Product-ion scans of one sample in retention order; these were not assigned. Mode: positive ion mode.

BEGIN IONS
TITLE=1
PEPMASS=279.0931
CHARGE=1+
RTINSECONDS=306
88.997 26
111.092 34
149.023 195
187.845 32
219.057 219
279.094 999
END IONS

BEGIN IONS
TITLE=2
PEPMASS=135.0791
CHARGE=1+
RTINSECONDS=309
83.025 30
84.032 109
93.045 999
94.053 755
95.061 34
108.069 22
135.079 839
END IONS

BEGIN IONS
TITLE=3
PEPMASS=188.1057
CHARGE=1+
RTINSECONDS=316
65.027 500
93.045 48
106.053 212
107.061 75
124.064 45
139.050 95
146.071 82
147.067 109
147.079 830
148.087 170
164.992 39
165.090 74
173.083 72
188.106 999
END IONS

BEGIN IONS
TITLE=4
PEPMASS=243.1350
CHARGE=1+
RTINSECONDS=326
53.065 35
67.049 50
138.875 46
161.083 910
162.086 96
179.093 352
202.109 999
220.119 758
221.122 54
243.136 306
END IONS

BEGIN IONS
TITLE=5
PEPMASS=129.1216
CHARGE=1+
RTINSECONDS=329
59.061 34
70.066 237
87.092 24
88.076 25
111.092 999
112.095 153
END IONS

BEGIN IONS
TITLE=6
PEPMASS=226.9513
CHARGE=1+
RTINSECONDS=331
90.977 999
111.092 38
141.011 38
157.006 52
158.964 68
159.022 61
160.014 57
173.994 362
175.990 39
183.030 179
186.054 61
186.077 40
187.016 49
200.048 65
END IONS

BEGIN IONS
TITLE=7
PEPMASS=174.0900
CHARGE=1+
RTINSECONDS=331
65.027 50
83.061 21
92.037 367
93.045 39
96.032 12
106.053 51
111.056 70
132.056 37
133.064 269
134.072 33
135.079 19
147.079 64
159.067 13
174.090 999
END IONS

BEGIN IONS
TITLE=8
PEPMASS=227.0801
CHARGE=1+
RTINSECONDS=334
90.977 999
111.092 70
113.964 63
157.006 80
158.964 108
159.022 168
173.994 503
175.989 157
176.009 73
183.030 300
186.053 120
187.016 84
200.049 177
227.080 85
END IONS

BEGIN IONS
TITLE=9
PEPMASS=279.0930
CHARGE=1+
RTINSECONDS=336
56.912 28
92.887 29
111.092 38
149.023 187
155.906 44
164.021 36
219.057 270
279.094 999
END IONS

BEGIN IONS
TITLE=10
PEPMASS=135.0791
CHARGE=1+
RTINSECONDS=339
83.025 30
84.032 112
93.045 999
94.053 760
95.061 43
108.069 24
135.079 881
END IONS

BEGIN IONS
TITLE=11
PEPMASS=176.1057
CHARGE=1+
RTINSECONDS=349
68.050 34
82.053 639
83.061 40
93.045 45
94.053 138
95.061 266
108.069 101
120.056 69
134.072 455
135.079 999
136.083 33
153.090 63
161.082 114
176.106 898
END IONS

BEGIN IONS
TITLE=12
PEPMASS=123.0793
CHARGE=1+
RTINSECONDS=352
72.938 170
82.053 999
90.948 64
113.964 28
123.079 41
END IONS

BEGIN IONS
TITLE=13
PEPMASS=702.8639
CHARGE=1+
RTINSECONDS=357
90.977 799
158.964 744
188.042 27
209.945 26
226.952 999
271.825 32
321.366 33
331.395 33
344.041 30
362.927 98
570.803 44
570.899 29
583.706 32
669.494 33
END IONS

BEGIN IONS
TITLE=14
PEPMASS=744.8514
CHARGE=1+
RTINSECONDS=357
55.083 28
58.968 29
64.943 29
64.978 724
90.977 182
91.891 32
158.965 135
182.224 33
200.952 999
226.951 123
336.927 274
498.801 36
END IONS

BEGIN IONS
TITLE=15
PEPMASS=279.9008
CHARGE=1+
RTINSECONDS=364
64.978 999
79.950 115
85.077 135
90.977 203
111.092 204
112.087 255
113.964 150
149.024 777
150.027 161
151.920 159
159.128 136
219.057 680
END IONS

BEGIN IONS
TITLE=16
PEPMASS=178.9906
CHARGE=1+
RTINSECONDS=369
68.050 95
95.061 317
109.076 140
110.072 183
114.959 233
136.087 853
137.082 999
137.107 164
138.103 222
151.098 112
154.098 340
155.974 261
155.986 164
162.103 158
END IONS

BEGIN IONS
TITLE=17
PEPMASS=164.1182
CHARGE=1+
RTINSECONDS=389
72.938 292
90.948 94
113.964 999
131.974 275
END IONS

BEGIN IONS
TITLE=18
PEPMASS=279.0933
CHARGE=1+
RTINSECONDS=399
71.086 23
149.024 339
158.021 20
219.057 303
279.093 999
END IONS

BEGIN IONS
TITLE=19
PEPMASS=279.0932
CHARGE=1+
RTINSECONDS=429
63.904 18
140.057 23
149.024 253
183.853 25
219.057 232
279.094 999
END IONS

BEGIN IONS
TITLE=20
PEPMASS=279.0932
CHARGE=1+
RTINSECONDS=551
95.961 21
149.024 226
162.927 27
219.057 203
279.094 999
END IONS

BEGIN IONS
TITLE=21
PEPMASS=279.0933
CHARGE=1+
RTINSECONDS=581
149.023 259
163.168 23
180.974 24
219.057 207
246.846 27
279.094 999
END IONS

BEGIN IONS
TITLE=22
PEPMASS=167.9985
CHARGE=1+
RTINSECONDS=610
51.917 104
102.949 137
109.065 171
112.076 130
117.960 522
123.091 136
125.108 999
139.123 237
149.024 256
END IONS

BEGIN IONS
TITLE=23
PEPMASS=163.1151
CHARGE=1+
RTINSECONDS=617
72.938 261
90.948 87
113.964 999
131.974 261
END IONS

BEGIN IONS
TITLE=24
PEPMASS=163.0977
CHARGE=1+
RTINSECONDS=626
72.938 277
90.948 92
113.964 999
131.974 231
135.081 35
163.098 44
END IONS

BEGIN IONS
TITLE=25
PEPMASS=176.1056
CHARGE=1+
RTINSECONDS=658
82.053 779
83.061 56
93.045 46
94.053 150
95.061 331
96.069 40
108.069 126
120.056 98
134.071 478
135.079 999
136.084 31
153.090 58
161.082 120
176.106 947
END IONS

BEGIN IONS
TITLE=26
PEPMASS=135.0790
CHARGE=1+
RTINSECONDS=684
83.025 29
84.032 104
93.045 999
94.053 716
95.061 47
108.069 25
109.077 25
135.079 803
END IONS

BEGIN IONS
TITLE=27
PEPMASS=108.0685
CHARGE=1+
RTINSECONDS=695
66.035 97
67.030 210
67.042 178
68.050 83
80.050 80
81.058 96
93.045 78
108.069 999
END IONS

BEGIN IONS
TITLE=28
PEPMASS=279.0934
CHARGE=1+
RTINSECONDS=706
69.894 37
149.023 246
219.056 184
279.093 999
END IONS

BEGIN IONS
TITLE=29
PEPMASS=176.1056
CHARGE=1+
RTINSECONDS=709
82.053 711
83.061 51
93.045 46
94.053 136
95.061 291
96.069 39
108.069 112
120.056 77
134.071 481
135.079 999
136.074 47
153.090 65
161.082 118
176.106 949
END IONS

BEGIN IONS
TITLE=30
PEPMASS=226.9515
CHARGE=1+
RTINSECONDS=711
90.977 999
111.092 45
157.006 77
158.964 94
159.022 68
173.993 264
175.989 71
178.120 42
183.030 92
186.034 73
186.053 48
186.078 57
187.085 51
200.049 87
END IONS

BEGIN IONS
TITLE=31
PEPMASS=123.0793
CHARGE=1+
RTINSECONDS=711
81.045 23
82.053 999
123.079 36
END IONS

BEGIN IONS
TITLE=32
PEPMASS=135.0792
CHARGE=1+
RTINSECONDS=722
83.025 26
84.032 107
93.045 999
94.053 729
95.061 53
108.069 37
109.076 36
135.079 810
END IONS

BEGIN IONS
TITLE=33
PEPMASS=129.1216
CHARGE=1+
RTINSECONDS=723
59.061 34
70.066 238
88.076 35
111.092 999
112.076 33
112.095 151
129.123 21
END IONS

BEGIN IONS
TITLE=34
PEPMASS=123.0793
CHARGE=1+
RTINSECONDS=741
81.045 21
82.053 999
123.079 41
END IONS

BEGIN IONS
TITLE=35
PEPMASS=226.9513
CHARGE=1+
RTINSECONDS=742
90.977 999
113.964 40
157.007 45
158.965 101
159.007 37
159.023 39
161.002 62
161.022 39
173.993 291
175.990 91
183.031 123
186.055 49
186.077 44
200.048 67
END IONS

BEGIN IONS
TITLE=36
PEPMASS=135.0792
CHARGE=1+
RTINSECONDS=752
83.025 33
84.032 106
93.045 999
94.053 751
95.061 49
96.069 21
108.069 31
109.077 30
135.079 824
END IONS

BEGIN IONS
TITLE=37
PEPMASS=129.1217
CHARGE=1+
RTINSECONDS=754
58.066 23
59.061 31
70.066 216
71.069 21
111.092 999
112.095 146
END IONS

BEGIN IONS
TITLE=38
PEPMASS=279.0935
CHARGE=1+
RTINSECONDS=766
89.888 43
111.092 42
149.023 202
219.057 316
251.776 51
279.094 999
END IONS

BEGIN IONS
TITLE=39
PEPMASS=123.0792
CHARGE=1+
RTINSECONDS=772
81.045 21
82.053 999
123.079 34
END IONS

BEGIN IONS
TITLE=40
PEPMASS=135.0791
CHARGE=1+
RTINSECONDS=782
67.042 25
68.050 23
83.025 30
84.032 112
93.045 999
94.053 730
95.061 67
96.069 25
107.061 21
108.069 41
109.077 44
111.092 23
120.056 20
135.079 846
END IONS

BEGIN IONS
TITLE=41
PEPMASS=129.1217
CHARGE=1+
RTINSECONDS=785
58.066 20
59.061 30
70.066 220
111.092 999
112.095 157
END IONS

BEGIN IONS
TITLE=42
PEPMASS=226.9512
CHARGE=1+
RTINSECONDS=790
90.977 999
113.964 61
157.006 108
158.023 60
159.022 67
160.014 85
161.002 87
173.994 585
175.990 167
183.031 262
184.038 54
186.033 58
186.055 79
200.049 75
END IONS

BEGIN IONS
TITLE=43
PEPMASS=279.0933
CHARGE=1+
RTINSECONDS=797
104.094 40
149.024 221
219.057 209
279.093 999
END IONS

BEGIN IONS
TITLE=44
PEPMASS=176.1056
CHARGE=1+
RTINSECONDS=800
82.053 672
83.061 43
93.045 54
94.053 121
95.061 303
96.069 37
108.069 101
120.056 77
134.071 501
135.079 999
136.075 71
153.090 65
161.082 115
176.106 939
END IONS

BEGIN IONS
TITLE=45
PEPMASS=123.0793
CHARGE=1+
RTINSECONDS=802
81.045 25
82.053 999
123.079 31
END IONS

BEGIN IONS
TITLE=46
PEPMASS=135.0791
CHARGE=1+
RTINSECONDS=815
83.025 28
84.032 100
93.045 999
94.053 735
95.061 64
96.069 27
108.069 35
109.076 38
135.079 900
END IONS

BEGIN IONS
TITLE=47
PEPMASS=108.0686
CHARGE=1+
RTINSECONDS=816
66.035 112
67.030 268
67.042 154
68.050 93
80.050 76
81.058 105
93.045 80
108.069 999
END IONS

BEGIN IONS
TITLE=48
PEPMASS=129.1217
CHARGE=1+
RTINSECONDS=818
58.066 25
59.061 27
70.066 214
71.069 25
86.061 23
111.092 999
112.095 149
118.968 20
END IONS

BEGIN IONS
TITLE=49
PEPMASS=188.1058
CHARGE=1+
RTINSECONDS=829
65.027 454
66.035 46
106.053 252
107.061 111
139.051 69
146.072 112
147.067 187
147.080 810
148.075 53
148.087 168
165.077 56
165.090 58
173.083 58
188.106 999
END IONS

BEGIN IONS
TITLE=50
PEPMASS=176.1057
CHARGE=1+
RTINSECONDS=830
68.050 34
82.053 659
83.061 48
93.045 45
94.053 166
95.061 292
108.069 103
120.056 90
134.071 519
135.079 999
136.083 30
153.090 65
161.082 103
176.106 887
END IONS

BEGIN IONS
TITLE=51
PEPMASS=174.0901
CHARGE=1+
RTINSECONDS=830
65.027 56
83.061 18
91.030 11
92.038 328
93.045 28
106.053 55
111.056 69
132.056 34
133.064 241
134.072 30
147.069 10
147.079 61
159.067 13
174.090 999
END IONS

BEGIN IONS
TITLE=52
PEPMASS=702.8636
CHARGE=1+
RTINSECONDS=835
71.074 24
90.977 529
158.964 515
226.952 999
362.926 137
END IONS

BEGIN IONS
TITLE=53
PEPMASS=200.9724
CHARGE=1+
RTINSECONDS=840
59.957 28
64.978 999
120.056 47
135.067 33
155.118 41
159.067 89
160.074 68
160.087 33
161.082 232
END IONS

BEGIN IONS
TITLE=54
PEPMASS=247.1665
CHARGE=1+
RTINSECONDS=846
124.087 999
125.091 28
138.103 30
148.088 28
180.888 45
189.114 34
190.873 38
197.892 42
208.883 539
209.884 33
226.894 434
227.896 28
236.878 114
247.167 94
END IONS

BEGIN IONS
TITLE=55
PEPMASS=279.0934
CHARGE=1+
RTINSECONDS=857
64.978 49
149.024 322
178.915 27
219.057 153
229.916 22
279.093 999
END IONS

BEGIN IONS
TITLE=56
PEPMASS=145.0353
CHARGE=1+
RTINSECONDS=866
55.935 330
62.930 90
72.938 130
84.960 57
90.948 269
97.008 32
103.956 171
104.009 53
105.935 34
116.952 40
118.968 102
121.966 513
122.020 999
135.946 48
END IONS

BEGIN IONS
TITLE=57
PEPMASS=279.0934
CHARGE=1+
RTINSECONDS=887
109.922 34
139.881 31
149.023 306
219.057 183
279.093 999
END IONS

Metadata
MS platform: Q Exactive
Run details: run type: blank
Project: samples run for paper
Keywords: negative mode
